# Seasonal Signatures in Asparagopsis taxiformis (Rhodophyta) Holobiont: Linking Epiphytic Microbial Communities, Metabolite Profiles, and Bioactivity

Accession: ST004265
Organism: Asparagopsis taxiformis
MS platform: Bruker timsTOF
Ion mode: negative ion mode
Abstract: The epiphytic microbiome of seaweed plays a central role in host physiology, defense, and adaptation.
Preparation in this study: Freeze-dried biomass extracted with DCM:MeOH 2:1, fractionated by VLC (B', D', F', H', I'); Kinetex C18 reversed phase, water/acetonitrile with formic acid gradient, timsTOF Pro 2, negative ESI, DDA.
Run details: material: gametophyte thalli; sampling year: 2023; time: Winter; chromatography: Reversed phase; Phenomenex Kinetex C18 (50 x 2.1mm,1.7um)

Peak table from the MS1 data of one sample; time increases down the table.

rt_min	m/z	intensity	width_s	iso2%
9.31	313.2949	2.0e3	36	-
9.31	560.4701	1.9e3	11	-
9.34	769.5115	2.1e3	15	-
9.34	136.8922	1.6e3	62	-
9.34	667.3081	1.2e3	13	-
9.34	841.6049	1.2e3	17	-
9.37	548.4689	3.0e3	11	-
9.37	584.4432	1.8e3	11	-
9.46	843.6193	1.3e3	17	-
9.49	1001.3714	2.3e3	7	-
9.49	221.0673	1.6e3	39	-
9.52	221.1550	1.6e3	13	-
9.52	383.1752	1.1e3	21	-
9.55	282.2808	2.3e3	32	-
9.62	717.4715	2.1e3	9	-
9.62	297.2797	1.8e3	11	-
9.68	442.3902	2.9e3	9	-
9.68	328.2851	1.5e3	7	-
9.71	721.5036	2.9e3	9	-
9.71	591.4632	2.8e3	15	-
9.71	382.3693	2.6e3	7	-
9.71	428.3749	1.9e3	7	-
9.74	625.5605	2.6e3	9	-
9.74	435.2969	1.4e3	35	-
9.74	174.8413	1.2e3	15	-
9.77	932.4133	2.1e3	59	-
9.83	118.9184	1.8e3	92	-
9.83	481.3027	1.8e3	110	-
9.83	631.4615	1.6e3	7	-
9.83	459.3284	1.6e3	11	-
9.86	626.4811	2.6e3	9	-
9.86	597.4743	2.4e3	26	-
9.86	867.4991	1.6e3	19	-
9.86	511.2607	1.2e3	13	-
9.90	488.2577	2.8e3	9	-
9.90	612.2723	2.4e3	7	-
9.93	536.2951	2.4e3	13	-
9.93	345.0156	2.0e3	7	-
9.93	695.4888	1.9e3	7	-
9.96	305.0039	1.9e3	11	-
9.99	815.5860	1.3e3	22	-
10.02	741.5177	2.3e3	7	-
10.02	695.6391	2.0e3	7	-
10.08	479.3748	2.7e3	17	-
10.08	406.2886	1.9e3	53	-
10.11	381.3741	1.7e3	19	-
10.14	556.2687	1.2e3	13	-
10.17	833.5436	2.6e3	10	-
10.17	807.5233	2.5e3	31	-
10.17	925.5665	1.8e3	7	-
10.17	580.4959	1.5e3	10	-
10.17	622.4655	1.1e3	12	-
10.20	439.3800	2.2e3	10	-
10.20	282.2809	1.8e3	8	-
10.23	465.3083	2.1e3	112	-
10.23	734.3096	1.7e3	7	-
10.25	776.5469	2.4e3	7	-
10.25	740.5681	2.3e3	8	-
10.25	800.5896	2.2e3	8	-
10.25	786.5744	2.2e3	8	-
10.25	630.4955	1.8e3	15	-
10.28	584.4905	1.6e3	12	-
10.28	835.5555	1.4e3	8	-
10.31	453.3950	2.7e3	14	-
10.31	608.4896	2.5e3	10	-
10.31	595.3846	1.9e3	45	-
10.31	378.2969	1.4e3	34	-
10.34	603.4658	2.6e3	27	-
10.34	598.4626	2.4e3	17	-
10.37	829.6040	2.2e3	81	-
10.37	733.5098	2.1e3	7	-
10.37	599.4662	1.9e3	9	-
10.40	704.5717	2.5e3	27	-
10.40	395.3536	1.5e3	9	-
10.43	843.6196	1.9e3	67	-
10.46	785.4973	3.0e3	15	-
10.46	171.1028	1.9e3	54	-
10.49	391.0215	3.0e3	15	-
10.49	476.2766	2.4e3	18	-
10.49	496.2822	2.2e3	14	-
10.49	405.0376	2.0e3	9	-
10.49	720.3197	1.8e3	16	-
10.49	749.5248	1.7e3	13	-
10.49	769.4948	1.7e3	18	-
10.49	697.6183	1.1e3	32	-
10.52	861.5289	2.4e3	7	-
10.52	332.2946	2.4e3	30	-
10.52	679.2771	2.1e3	67	-
10.52	393.3738	2.0e3	9	-
10.52	297.2443	1.3e3	33	-
10.52	556.3030	1.2e3	11	-
10.55	653.5003	2.7e3	11	-
10.55	236.1056	1.6e3	60	-
10.55	657.4614	1.1e3	7	-
10.58	100.9337	2.1e3	126	-
10.61	616.5157	2.7e3	9	-
10.61	975.6260	2.6e3	13	-
10.61	523.3938	2.5e3	108	-
10.61	951.5838	1.9e3	7	-
10.61	291.1611	1.8e3	15	-
10.61	841.6042	1.3e3	17	-
10.64	614.3590	2.8e3	81	-
10.64	439.3797	1.6e3	7	-
10.64	827.5888	1.4e3	23	-
10.64	833.5420	1.4e3	35	-
10.64	343.2682	1.3e3	55	-
10.67	734.3105	2.7e3	17	-
10.67	328.2863	2.6e3	17	-
10.67	611.3847	2.2e3	35	-
10.67	425.3066	2.2e3	9	-
10.71	736.2899	3.0e3	15	-
10.71	509.4581	2.4e3	15	-
10.71	344.2811	2.4e3	13	-
10.71	615.3626	2.1e3	67	-
10.71	841.5691	1.8e3	30	-
10.71	710.2652	1.8e3	7	-
10.71	855.5850	1.7e3	30	-
10.71	591.4312	1.5e3	43	-
10.71	591.4652	1.5e3	17	-
10.71	287.2235	1.5e3	17	-
10.71	531.3740	1.4e3	24	-
10.74	253.0937	2.9e3	77	-
10.74	595.4548	2.7e3	19	-
10.74	221.1552	2.4e3	50	-
10.74	144.9650	2.3e3	178	-
10.74	510.2637	2.1e3	126	-
10.74	455.2721	1.9e3	64	-
10.74	196.9110	1.6e3	28	-
10.74	691.2874	1.4e3	30	-
10.74	789.5726	1.3e3	13	-
10.77	141.0172	2.9e3	52	-
10.77	598.4619	2.8e3	13	-
10.77	845.6375	2.2e3	54	-
10.77	174.8413	2.1e3	74	-
10.77	550.3864	2.0e3	74	-
10.77	365.2192	1.7e3	37	-
10.77	130.9444	1.4e3	17	-
10.77	779.5734	1.3e3	13	-
10.80	124.9915	2.3e3	63	-
10.80	727.5951	1.9e3	8	-
10.80	487.2692	1.3e3	11	-
10.83	1015.4868	2.9e3	11	-
10.83	735.5272	2.6e3	62	-
10.83	1029.5008	2.5e3	9	-
10.83	265.1485	1.3e3	9	-
10.86	614.5371	2.8e3	11	-
10.86	831.5845	2.4e3	11	-
10.86	529.4634	2.0e3	43	-
10.86	773.6339	1.8e3	34	-
10.86	824.4913	1.8e3	41	-
10.86	492.1855	1.7e3	13	-
10.86	669.6063	1.6e3	19	-
10.86	645.5143	1.5e3	64	-
10.86	650.5152	1.4e3	8	-
10.86	605.4475	1.4e3	24	-
10.89	232.9255	3.0e3	11	-
10.89	501.4173	2.8e3	66	-
10.89	467.2330	2.7e3	55	-
10.89	479.3055	2.6e3	68	-
10.89	657.3356	2.4e3	43	-
10.89	121.0297	2.3e3	52	-
10.89	199.1708	1.9e3	66	-
10.89	129.0558	1.8e3	66	-
10.89	966.3762	1.6e3	15	-
10.89	778.4848	1.5e3	26	-
10.89	294.1798	1.5e3	45	-
10.89	678.2791	1.4e3	15	-
10.89	680.3185	1.4e3	17	-
10.89	795.5620	1.3e3	11	-
10.93	732.5929	2.8e3	19	-
10.93	299.0452	2.7e3	74	-
10.93	578.4798	2.6e3	17	-
10.93	443.1421	2.5e3	73	-
10.93	723.4991	2.5e3	36	-
10.93	647.3068	2.1e3	50	-
10.93	797.5486	2.1e3	47	-
10.93	582.3596	1.8e3	68	-
10.93	799.5567	1.6e3	19	-
10.93	446.2425	1.6e3	48	-
10.93	853.5250	1.6e3	9	-
10.93	869.5399	1.5e3	23	-
10.93	814.4635	1.5e3	28	-
10.93	605.4798	1.5e3	24	-
10.93	649.4620	1.4e3	8	-
10.93	756.6373	1.3e3	8	-
10.96	515.2824	3.0e3	61	-
10.96	485.2717	3.0e3	69	-
10.96	537.3935	2.8e3	56	-
10.96	755.5291	2.7e3	31	56
10.96	742.6229	2.7e3	11	-
10.96	1012.3806	2.4e3	25	-
10.96	421.1495	2.3e3	76	-
10.96	765.5573	2.3e3	39	-
10.96	174.0773	2.2e3	43	-
10.96	320.9993	2.1e3	9	-
10.96	288.7790	1.9e3	37	-
10.96	553.3119	1.9e3	57	-
10.96	237.0990	1.8e3	56	-
10.96	1026.3962	1.8e3	21	-
10.96	599.3696	1.5e3	26	-
